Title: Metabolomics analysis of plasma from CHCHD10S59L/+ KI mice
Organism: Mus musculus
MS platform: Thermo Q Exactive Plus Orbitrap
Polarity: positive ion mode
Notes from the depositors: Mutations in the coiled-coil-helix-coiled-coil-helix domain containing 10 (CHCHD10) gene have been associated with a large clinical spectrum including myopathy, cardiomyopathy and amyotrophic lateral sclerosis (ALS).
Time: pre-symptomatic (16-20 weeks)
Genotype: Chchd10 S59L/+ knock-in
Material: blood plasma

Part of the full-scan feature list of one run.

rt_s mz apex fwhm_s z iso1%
58 668.076 2.9e6 3 1 47
58 808.234 2.7e6 3 1 55
61 255.066 5.1e6 3 1 16
64 134.060 6.2e6 2 1 8
66 293.212 1.1e7 3 1 19
66 311.223 4.2e6 4 1 19
66 696.596 3.4e6 3 1 63
67 369.353 9.2e7 5 - -
67 383.332 1.8e7 6 - -
67 698.611 5.1e6 3 1 49
67 319.228 3.6e6 4 1 25
67 768.580 3.3e6 4 1 52
67 317.212 2.9e6 7 - -
67 736.590 2.8e6 3 1 53
68 370.356 2.7e7 5 1 15
68 367.337 1.2e7 5 1 31
68 384.335 5.4e6 6 - -
68 351.218 4.6e6 5 1 25
68 333.207 4.6e6 5 1 24
68 754.601 2.8e6 3 1 52
68 654.334 2.4e7 3 1 38
68 637.307 1.6e7 3 1 34
68 335.223 2.9e6 6 - -
69 527.338 2.9e6 3 1 36
70 189.113 2.1e7 5 1 10
70 147.081 8.7e6 3 1 12
70 483.276 3.9e6 5 1 33
70 335.186 3.6e6 3 1 28
70 485.291 3.0e8 3 1 31
70 133.101 4.0e7 3 1 12
70 337.202 3.8e7 3 1 21
70 149.096 1.6e7 3 1 11
70 429.374 1.1e7 4 1 34
70 530.349 1.1e7 2 1 38
70 351.181 5.6e6 3 1 20
70 467.281 4.2e6 3 1 35
70 319.191 3.8e6 4 - -
71 502.317 1.5e8 3 1 33
71 252.160 3.9e6 3 1 11
71 353.197 1.5e7 4 1 24
71 270.171 6.9e6 2 1 14
71 303.233 4.3e6 3 1 26
71 295.228 9.6e6 3 - -
71 277.217 8.1e6 3 1 21
72 410.400 5.3e6 3 1 31
72 340.358 3.2e6 3 - -
72 338.342 1.1e8 3 1 23
72 401.343 2.2e7 3 1 26
72 228.196 2.1e7 3 1 12
72 226.181 2.0e7 3 1 15
72 312.327 1.0e7 3 1 23
72 191.143 3.0e6 3 1 16
72 393.287 7.5e7 3 1 22
72 376.260 7.0e7 3 1 22
72 244.191 1.0e7 3 1 16
72 125.096 8.7e6 1 - -
72 209.154 6.9e6 2 1 16
72 619.615 6.6e6 2 1 44
72 173.133 5.4e6 3 - -
72 501.286 4.9e6 4 - -
72 208.170 4.4e6 2 1 18
72 163.148 3.9e6 4 1 18
73 310.311 9.6e6 3 1 23
73 198.186 6.4e6 4 - -
73 97.102 3.7e6 1 - -
73 424.380 3.5e6 3 1 30
73 83.086 3.3e6 1 - -
73 193.159 3.0e6 3 1 22
73 421.318 2.7e6 2 1 31
73 284.295 1.5e8 3 1 19
73 265.253 4.4e7 3 - -
73 238.100 8.3e6 2 1 13
73 226.217 4.4e6 3 - -
73 212.201 3.6e6 3 - -
73 354.338 3.2e6 3 1 28
73 67.055 1.1e7 1 1 8
73 200.165 7.3e6 3 1 13
73 117.070 6.7e6 2 - -
73 282.280 1.9e9 3 1 20
73 563.553 4.0e7 3 1 39
73 352.322 2.1e7 3 1 23
73 565.568 6.0e6 3 - -
73 114.092 4.8e6 3 - -
73 336.327 4.4e6 4 1 34
73 193.123 3.9e6 3 - -
73 184.170 3.0e6 5 - -
74 188.129 8.9e7 3 1 9
74 118.066 2.1e7 2 1 10
74 171.102 1.6e7 3 1 11
74 152.107 1.6e7 3 - -
74 247.243 1.5e7 3 1 18
74 95.086 1.0e7 4 - -
74 266.256 9.6e6 3 - -
74 182.154 8.6e6 3 1 16
74 111.081 7.2e6 3 1 10
74 97.102 6.7e6 1 - -
74 105.070 6.5e6 7 1 14
74 91.055 5.3e6 6 - -
74 149.133 4.0e6 7 - -
74 216.160 2.9e6 3 - -
74 256.264 3.7e8 3 1 18
74 172.133 2.2e8 3 1 9
74 170.118 1.2e8 3 1 10
74 109.102 9.9e7 3 1 9
74 155.107 7.8e7 3 1 10
74 153.091 5.3e7 3 1 11
74 135.081 4.6e7 3 1 12
74 142.123 3.9e7 3 1 9
74 125.097 2.8e7 3 1 9
74 107.086 2.0e7 3 1 13
74 173.118 1.9e7 3 1 11
74 659.523 1.7e7 2 1 36
74 67.055 1.4e7 1 1 6
74 611.538 1.1e7 2 1 36
74 119.086 1.1e7 3 - -
74 537.537 9.9e6 3 1 47
74 81.071 9.3e6 3 1 7
74 137.096 8.9e6 3 1 11
74 117.070 8.5e6 2 1 15
74 501.325 8.0e6 3 - -
74 415.213 6.9e6 3 1 34
74 210.149 5.4e6 3 - -
74 561.537 4.3e6 3 - -
74 79.055 4.2e6 2 - -
74 127.112 2.7e6 3 - -
74 93.071 1.0e7 3 - -
74 123.117 4.5e6 5 - -
74 158.118 4.3e6 3 - -
74 165.128 4.1e6 4 - -
74 198.149 3.8e6 3 - -
74 324.291 6.5e6 3 1 20
74 97.102 5.9e6 2 - -
74 83.086 4.5e6 2 - -
74 375.323 2.8e6 3 - -
75 263.238 3.4e7 6 1 19
75 387.194 1.4e7 3 1 20
75 258.271 6.0e6 3 - -
75 280.264 2.2e8 5 - -
75 298.275 1.3e8 3 1 19
75 228.233 2.2e7 3 1 17
75 339.302 1.9e7 3 1 17
75 118.066 1.2e7 2 - -
75 245.227 8.5e6 5 1 26
75 281.248 5.6e6 3 - -
75 299.260 3.0e6 3 - -
75 297.290 2.9e6 3 - -
75 156.139 9.7e6 4 1 10
75 208.134 2.8e6 3 1 20
76 279.233 7.5e7 3 1 17
76 233.227 8.4e6 4 1 22
76 169.123 5.8e6 4 - -
76 284.259 4.3e6 4 1 24
76 296.259 8.7e8 3 1 19
76 318.241 8.6e6 3 1 19
76 251.238 7.3e6 3 1 23
76 235.091 3.5e6 3 1 21
76 261.222 1.2e7 4 1 19
76 282.244 9.7e6 3 1 16
76 183.138 3.6e6 3 - -
76 243.211 3.3e6 4 1 24
76 281.268 4.0e7 5 - -
76 200.201 8.8e6 3 1 13
77 277.101 2.0e7 3 1 12
77 377.327 4.0e6 3 1 19
77 278.249 2.5e7 5 - -
77 270.243 2.1e7 3 1 17
77 341.317 7.4e6 3 1 28
77 394.354 6.3e6 3 1 26
77 275.202 4.5e6 4 - -
78 310.238 8.3e7 3 1 20
78 292.228 5.8e7 3 1 19
78 293.212 1.3e7 4 1 20
78 435.396 1.2e7 3 1 28
78 279.252 5.0e6 4 - -
78 254.212 1.4e7 3 1 15
78 458.349 5.0e6 2 1 27
78 498.290 4.6e6 3 - -
78 409.380 4.0e6 2 1 34
78 251.103 3.2e6 2 1 15
78 175.149 3.0e6 3 1 18
78 237.185 2.7e6 2 - -
78 228.196 2.3e7 2 1 15
78 240.196 1.0e7 3 1 14
78 254.248 7.4e6 3 - -
78 242.212 3.8e6 3 - -
78 193.159 3.0e6 3 1 17
78 251.086 2.8e6 3 - -
78 355.296 2.8e6 3 - -
78 211.170 2.8e6 2 - -
79 294.244 1.1e8 5 1 18
79 312.254 2.6e7 6 1 20
79 314.270 2.5e7 3 1 19
79 276.233 1.4e7 3 1 19
79 328.249 4.9e6 4 1 22
79 357.312 2.8e6 3 1 26
79 277.217 1.2e7 5 1 21
79 144.139 1.0e7 2 1 10
79 438.380 8.8e6 3 1 20
79 214.181 5.2e6 3 1 12
79 480.279 3.6e6 3 - -
